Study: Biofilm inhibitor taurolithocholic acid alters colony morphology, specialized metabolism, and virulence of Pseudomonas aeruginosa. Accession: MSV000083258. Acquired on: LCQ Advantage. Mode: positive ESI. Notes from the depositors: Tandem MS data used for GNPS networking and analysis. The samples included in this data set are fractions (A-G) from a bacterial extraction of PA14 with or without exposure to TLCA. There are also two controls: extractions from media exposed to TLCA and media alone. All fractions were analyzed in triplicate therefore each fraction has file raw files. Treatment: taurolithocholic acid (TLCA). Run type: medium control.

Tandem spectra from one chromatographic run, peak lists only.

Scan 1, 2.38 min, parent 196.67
strong (>30%): 163.62 181.22 196.87
medium (5-30%): 112.67 119.04 160.85 168.76 178.54 182.36
weak (<5%): 140.80

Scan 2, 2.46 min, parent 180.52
strong (>30%): 148.50 162.68
medium (5-30%): 95.82 104.88 105.90 122.53 140.21 163.63 165.92
weak (<5%): 166.76

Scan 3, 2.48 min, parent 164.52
strong (>30%): 117.60 122.65 131.51 132.74 133.65 149.47 150.52
medium (5-30%): 89.91 102.77 136.73

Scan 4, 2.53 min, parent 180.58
strong (>30%): 122.88 148.58 162.71
medium (5-30%): 78.78 92.72 136.82 138.72 152.87 161.55 166.32

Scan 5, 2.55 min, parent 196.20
strong (>30%): 163.62 181.36
medium (5-30%): 162.75 178.57 180.22
weak (<5%): 69.69

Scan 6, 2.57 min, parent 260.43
strong (>30%): 227.52 232.51 241.83 247.39
medium (5-30%): 162.79 216.68 223.37 224.56 231.53 243.01

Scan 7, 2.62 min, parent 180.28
strong (>30%): 162.79
medium (5-30%): 104.87 110.65 122.47 133.75 138.80 148.81 152.43 166.35 179.93

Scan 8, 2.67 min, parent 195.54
strong (>30%): 132.54 148.65 162.72 163.68 179.56 180.47
medium (5-30%): 82.06 133.68 166.82 176.87

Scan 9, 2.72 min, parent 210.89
strong (>30%): 148.86
medium (5-30%): 122.90 149.81 161.89 166.61 178.54 183.04 192.49 196.47 210.61

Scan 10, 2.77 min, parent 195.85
strong (>30%): 163.59 181.42
medium (5-30%): 180.62 195.90
weak (<5%): 138.69 176.58

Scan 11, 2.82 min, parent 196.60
strong (>30%): 163.59 181.35
medium (5-30%): 112.80 164.65 178.68 182.41 196.99
weak (<5%): 187.56 196.36

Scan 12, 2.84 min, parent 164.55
strong (>30%): 131.60 132.86 133.68 148.44 149.63 150.60 164.83
medium (5-30%): 80.62 119.60 146.75

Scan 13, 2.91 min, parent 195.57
strong (>30%): 162.80 163.64 166.73 176.89 180.78 181.56 185.30
medium (5-30%): 122.63 148.68 162.16

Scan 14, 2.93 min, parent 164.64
strong (>30%): 104.82 117.59 131.84 133.50 149.62 150.47 164.69
medium (5-30%): 132.78 146.77 148.82

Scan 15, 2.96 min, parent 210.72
strong (>30%): 148.93
medium (5-30%): 140.73 178.79 182.76 192.04 192.76 195.46 196.62 210.75
weak (<5%): 108.78

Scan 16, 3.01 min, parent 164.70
strong (>30%): 132.64 149.52 150.39 164.90
medium (5-30%): 58.79 89.62 122.10 133.78 146.69 148.01

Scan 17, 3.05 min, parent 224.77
strong (>30%): 180.83 196.87 207.09 224.76
medium (5-30%): 150.65 164.72 178.79 198.18 206.08 210.58

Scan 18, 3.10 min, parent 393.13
strong (>30%): 148.88 149.92 166.77 167.74 260.39 261.38 278.68 279.77
medium (5-30%): 150.98 280.71

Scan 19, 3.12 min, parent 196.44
strong (>30%): 163.65 181.22
medium (5-30%): 176.76 178.02 179.21
weak (<5%): 134.53 136.80 169.16 182.42

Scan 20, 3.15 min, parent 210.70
strong (>30%): 148.72 210.80
medium (5-30%): 68.97 142.83 165.15 166.91 177.75 182.09 182.78 192.63

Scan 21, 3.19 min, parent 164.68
strong (>30%): 132.51 149.64 150.49 164.88
medium (5-30%): 117.49 119.20 131.55 133.52 136.71 146.80

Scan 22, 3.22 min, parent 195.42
strong (>30%): 150.89 162.53 163.59 180.29
medium (5-30%): 88.70 122.84 132.63 150.22 166.78 176.86

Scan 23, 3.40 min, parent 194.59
strong (>30%): 161.57 179.36 180.09
medium (5-30%): 132.68 148.85 160.19 162.76 166.85 178.54 194.76

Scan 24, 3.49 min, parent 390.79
strong (>30%): 148.85 166.63 278.66
medium (5-30%): 260.36

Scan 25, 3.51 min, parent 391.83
strong (>30%): 148.88 166.65 278.58
medium (5-30%): 260.45
weak (<5%): 259.65

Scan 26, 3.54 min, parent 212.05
strong (>30%): 149.81 154.76 176.61 179.62 183.85 192.99 194.69
medium (5-30%): 163.24 167.88 198.02

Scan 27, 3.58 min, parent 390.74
strong (>30%): 148.86 166.64 278.72
medium (5-30%): 260.45 278.10
weak (<5%): 112.55 165.96 259.61

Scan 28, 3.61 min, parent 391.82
strong (>30%): 148.89 166.64 278.62
medium (5-30%): 260.39
weak (<5%): 112.56 259.01

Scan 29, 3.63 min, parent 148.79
strong (>30%): 116.59 130.74 134.39 148.94
medium (5-30%): 106.66 112.68 115.76 120.82 129.57 138.65

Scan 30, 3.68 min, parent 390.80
strong (>30%): 148.89 166.66 278.65
medium (5-30%): 260.49
weak (<5%): 259.76

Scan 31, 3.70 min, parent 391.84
strong (>30%): 148.90 166.68 278.65
medium (5-30%): 259.45 260.44
weak (<5%): 112.48

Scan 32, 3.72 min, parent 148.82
strong (>30%): 116.51 120.79 134.26 148.97
medium (5-30%): 88.15 104.96 129.70 130.79 132.78 138.19

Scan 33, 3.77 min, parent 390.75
strong (>30%): 148.90 166.66 278.64
medium (5-30%): 260.34
weak (<5%): 112.50 277.51

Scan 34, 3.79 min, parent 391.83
strong (>30%): 148.89 166.66 260.31 278.65
medium (5-30%): 112.47
weak (<5%): 277.82

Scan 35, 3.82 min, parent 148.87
strong (>30%): 116.42 130.70 134.47 148.91
medium (5-30%): 73.75 100.55 104.61 120.73 131.76 133.47

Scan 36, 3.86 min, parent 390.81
strong (>30%): 148.89 166.65 278.63
medium (5-30%): 112.49 260.40

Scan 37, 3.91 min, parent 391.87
strong (>30%): 148.86 166.67 278.69
medium (5-30%): 112.58 149.78 260.36
weak (<5%): 166.02 278.05 279.62

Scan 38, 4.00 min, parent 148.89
strong (>30%): 116.61 148.87
medium (5-30%): 60.74 72.51 93.11 104.49 117.89 132.05 134.74 138.53

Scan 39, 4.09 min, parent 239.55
strong (>30%): 162.79
medium (5-30%): 116.27 184.16 212.31 225.37
weak (<5%): 193.41 222.43 231.58

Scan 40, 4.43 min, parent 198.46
strong (>30%): 110.70 126.56 162.22 166.54 170.96 179.99 180.76 188.33 198.85
medium (5-30%): 169.13

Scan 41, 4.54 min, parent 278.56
strong (>30%): 148.92 204.53 207.23 208.45 225.23
medium (5-30%): 134.52 187.77 189.51 201.03 250.66

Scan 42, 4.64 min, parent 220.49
strong (>30%): 173.74 174.95 184.66 202.58 206.44
medium (5-30%): 144.56 188.27 191.37 194.71 205.36

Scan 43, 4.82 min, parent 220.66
strong (>30%): 192.95 202.64 203.73 206.17
medium (5-30%): 174.63 183.81 184.50 188.83 191.81 195.46

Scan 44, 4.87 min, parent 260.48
strong (>30%): 190.42
medium (5-30%): 172.53 182.85 189.29 200.81 208.15 242.58 260.78
weak (<5%): 204.58 222.17

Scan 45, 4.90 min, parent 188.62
strong (>30%): 160.58 164.47 170.72 174.62 178.55
medium (5-30%): 116.85 168.02 169.81 173.59 188.77

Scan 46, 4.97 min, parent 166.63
strong (>30%): 89.65 104.68 148.66 152.58
medium (5-30%): 106.70 124.59 134.47 138.89 144.31

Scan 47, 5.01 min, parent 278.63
strong (>30%): 148.86 166.59 190.46 204.49 207.68 208.65 263.48 278.74
medium (5-30%): 201.52 222.40

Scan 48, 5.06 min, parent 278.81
strong (>30%): 148.84 204.54
medium (5-30%): 134.57 140.74 166.48 206.21 207.69 208.63 226.17 261.00

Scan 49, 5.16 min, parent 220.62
strong (>30%): 173.59 188.66 189.82 206.32
medium (5-30%): 86.68 191.36 192.54 194.45 202.49 205.12

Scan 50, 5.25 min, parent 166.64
strong (>30%): 104.76 134.60 148.86 151.59 152.36
medium (5-30%): 94.84 119.89 120.76 124.60 166.79

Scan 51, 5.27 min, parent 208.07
strong (>30%): 190.75 193.26
medium (5-30%): 73.52 85.86 88.74 175.55 176.82 178.81 188.22 189.62

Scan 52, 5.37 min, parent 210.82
strong (>30%): 148.77 166.65 192.72 196.37
medium (5-30%): 80.41 114.70 178.48 180.71 182.75 210.93

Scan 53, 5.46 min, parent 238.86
strong (>30%): 162.77
medium (5-30%): 68.64 116.87 180.39 192.74 202.81 206.62 220.78 239.11
weak (<5%): 224.76

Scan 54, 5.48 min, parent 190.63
strong (>30%): 172.57
medium (5-30%): 100.39 114.62 129.59 131.01 155.09 162.66 175.48 176.51
weak (<5%): 173.72

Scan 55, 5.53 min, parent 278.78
strong (>30%): 148.74 166.55 204.59
medium (5-30%): 116.59 208.43 218.51 226.38 264.65
weak (<5%): 190.41 225.00

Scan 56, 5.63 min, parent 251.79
strong (>30%): 219.49 237.16
medium (5-30%): 103.70 114.48 116.53 153.04 215.79 232.87 234.84 248.83

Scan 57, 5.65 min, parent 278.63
strong (>30%): 204.51 207.37
medium (5-30%): 116.51 148.71 166.52 208.33 221.54 225.19 235.71 260.71

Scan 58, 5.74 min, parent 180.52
strong (>30%): 148.69 162.67
medium (5-30%): 91.65 104.64 122.78 147.82 152.83 166.30
weak (<5%): 167.05 180.25

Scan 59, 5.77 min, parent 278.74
strong (>30%): 148.78 204.57
medium (5-30%): 166.60 190.45 206.55 207.22 232.86 260.92
weak (<5%): 202.99 218.75

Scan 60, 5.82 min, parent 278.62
strong (>30%): 148.73 166.65 204.51
medium (5-30%): 165.23 187.25 188.60 190.81 203.15 206.29 263.86

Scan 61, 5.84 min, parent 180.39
strong (>30%): 162.66
medium (5-30%): 89.24 104.76 138.87 144.57 148.81 180.62
weak (<5%): 120.97 136.58

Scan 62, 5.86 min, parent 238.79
strong (>30%): 162.82
medium (5-30%): 104.72 107.69 116.75 122.84 220.84 221.60 223.43 224.39
weak (<5%): 206.81

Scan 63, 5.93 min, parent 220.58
strong (>30%): 206.23
medium (5-30%): 134.88 161.29 173.65 184.43 190.86 192.24 195.36 202.53 220.94

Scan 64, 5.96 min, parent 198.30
strong (>30%): 179.81 180.75 184.42
medium (5-30%): 96.69 112.50 113.96 135.85 151.52 155.63 172.35

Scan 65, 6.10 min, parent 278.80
strong (>30%): 148.74 166.60 203.87 204.57
medium (5-30%): 116.54 180.59 182.57 189.55 208.44
weak (<5%): 200.18

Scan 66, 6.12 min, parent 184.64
strong (>30%): 154.36 155.65
medium (5-30%): 124.19 126.57 142.60 152.62 156.58 158.37 166.72 171.82

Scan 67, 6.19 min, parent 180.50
strong (>30%): 148.72 162.73
medium (5-30%): 104.87 110.78 122.81 138.71 147.56 161.98 165.61 166.54

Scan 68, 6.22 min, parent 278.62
strong (>30%): 148.83 166.77 204.45
medium (5-30%): 166.16 190.79 207.57 258.96 259.90 260.75 263.26

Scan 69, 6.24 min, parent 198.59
strong (>30%): 169.66 180.75
medium (5-30%): 82.63 84.53 113.87 152.76 172.05 173.99 179.78 184.06

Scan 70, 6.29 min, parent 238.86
strong (>30%): 162.86
medium (5-30%): 116.51 118.64 164.99 192.78 206.44 220.78
weak (<5%): 224.61

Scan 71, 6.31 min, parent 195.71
strong (>30%): 180.71 181.44
medium (5-30%): 132.74 134.64 158.84 163.67 166.63 176.67 177.94 195.51

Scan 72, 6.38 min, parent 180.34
strong (>30%): 162.78 166.66
medium (5-30%): 80.73 104.85 122.67 143.44 148.63 151.24 152.67 161.86

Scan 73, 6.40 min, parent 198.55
strong (>30%): 155.95 162.57 164.57 180.81 198.82
medium (5-30%): 106.88 120.80 159.76 170.76 179.83

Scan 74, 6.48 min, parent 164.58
strong (>30%): 89.74 133.57 146.78 149.46 150.59
medium (5-30%): 58.54 117.52 120.68 131.77 164.88

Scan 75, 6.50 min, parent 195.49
strong (>30%): 150.40 162.75 163.49 166.83 167.49 168.96 176.98 179.85 180.75 195.22

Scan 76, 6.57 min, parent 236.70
strong (>30%): 165.22 172.78 218.07 218.85 219.76 222.12 236.85
medium (5-30%): 112.57 114.87 200.95

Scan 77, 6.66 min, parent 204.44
strong (>30%): 185.76 186.58 190.44
medium (5-30%): 73.85 122.94 168.56 172.67 189.49 204.46

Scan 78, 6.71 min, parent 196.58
strong (>30%): 160.47 163.65 168.93 178.67 181.30
medium (5-30%): 112.27 163.02 169.71 174.96 196.74

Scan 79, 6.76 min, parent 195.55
strong (>30%): 133.55 150.67 162.70 163.50 180.43
medium (5-30%): 106.87 157.84 166.71 176.86 181.56

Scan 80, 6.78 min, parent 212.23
strong (>30%): 167.51 175.77 176.53 193.82 194.78
medium (5-30%): 148.75 149.92 179.57 183.89

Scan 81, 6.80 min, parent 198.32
strong (>30%): 165.35 180.77
medium (5-30%): 109.87 113.95 141.67 172.45 179.42 183.68 184.40

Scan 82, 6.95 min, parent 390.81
strong (>30%): 148.90 166.69 278.62
medium (5-30%): 260.38
weak (<5%): 112.51

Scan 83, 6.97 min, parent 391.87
strong (>30%): 148.90 166.64 278.69
medium (5-30%): 260.35 278.02
weak (<5%): 149.90

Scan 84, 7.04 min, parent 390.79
strong (>30%): 148.87 166.66 278.67
medium (5-30%): 260.43
weak (<5%): 112.55 277.97

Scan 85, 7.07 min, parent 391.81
strong (>30%): 148.90 166.65 278.69
medium (5-30%): 259.55 260.43 278.06
weak (<5%): 112.43 165.88

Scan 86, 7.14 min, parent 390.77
strong (>30%): 148.89 166.60 278.65
medium (5-30%): 112.49 260.43 278.02

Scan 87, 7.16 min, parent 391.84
strong (>30%): 148.89 166.62 278.63
medium (5-30%): 260.03 260.70
weak (<5%): 112.52 279.60

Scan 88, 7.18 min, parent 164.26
strong (>30%): 133.62 149.52 150.50
medium (5-30%): 87.45 117.46 119.33 120.73 131.66 132.50 135.62

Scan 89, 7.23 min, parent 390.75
strong (>30%): 148.90 166.64 278.63
medium (5-30%): 260.30
weak (<5%): 112.53

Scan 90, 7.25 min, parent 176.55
strong (>30%): 88.54 162.58
medium (5-30%): 60.40 120.95 132.61 147.74 148.81 157.87 158.71 161.28

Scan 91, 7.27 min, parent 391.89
strong (>30%): 148.87 166.69 278.63
medium (5-30%): 259.98 260.63
weak (<5%): 112.46 149.93

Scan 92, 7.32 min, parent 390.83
strong (>30%): 148.88 166.68 278.61
medium (5-30%): 260.37
weak (<5%): 112.59

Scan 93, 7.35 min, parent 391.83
strong (>30%): 148.90 166.68 278.64
medium (5-30%): 260.33
weak (<5%): 165.90 259.26

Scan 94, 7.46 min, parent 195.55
strong (>30%): 162.04 163.66 176.72 180.72
medium (5-30%): 86.63 88.80 158.98 160.82 167.02 168.06

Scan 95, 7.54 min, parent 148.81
strong (>30%): 116.51 120.59 134.48 148.85
medium (5-30%): 61.01 104.78 115.77 130.14 133.08 141.46

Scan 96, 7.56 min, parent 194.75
strong (>30%): 162.56 166.91 176.59 179.30
medium (5-30%): 132.73 150.86 161.55 163.20 180.14 194.87

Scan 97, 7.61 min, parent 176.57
strong (>30%): 88.63 158.54
medium (5-30%): 86.59 87.96 130.01 132.67 159.71 162.45 176.72
weak (<5%): 134.43

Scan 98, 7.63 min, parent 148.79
strong (>30%): 116.53 134.41 149.05
medium (5-30%): 72.75 84.50 106.74 120.83 130.69 138.29

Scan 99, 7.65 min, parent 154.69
strong (>30%): 108.91 113.01 136.51 140.44
medium (5-30%): 81.80 95.65 98.68 111.99 126.58 127.19

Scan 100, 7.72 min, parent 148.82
strong (>30%): 116.46 134.47 148.84
medium (5-30%): 92.71 104.86 120.67 129.73 130.72 138.59
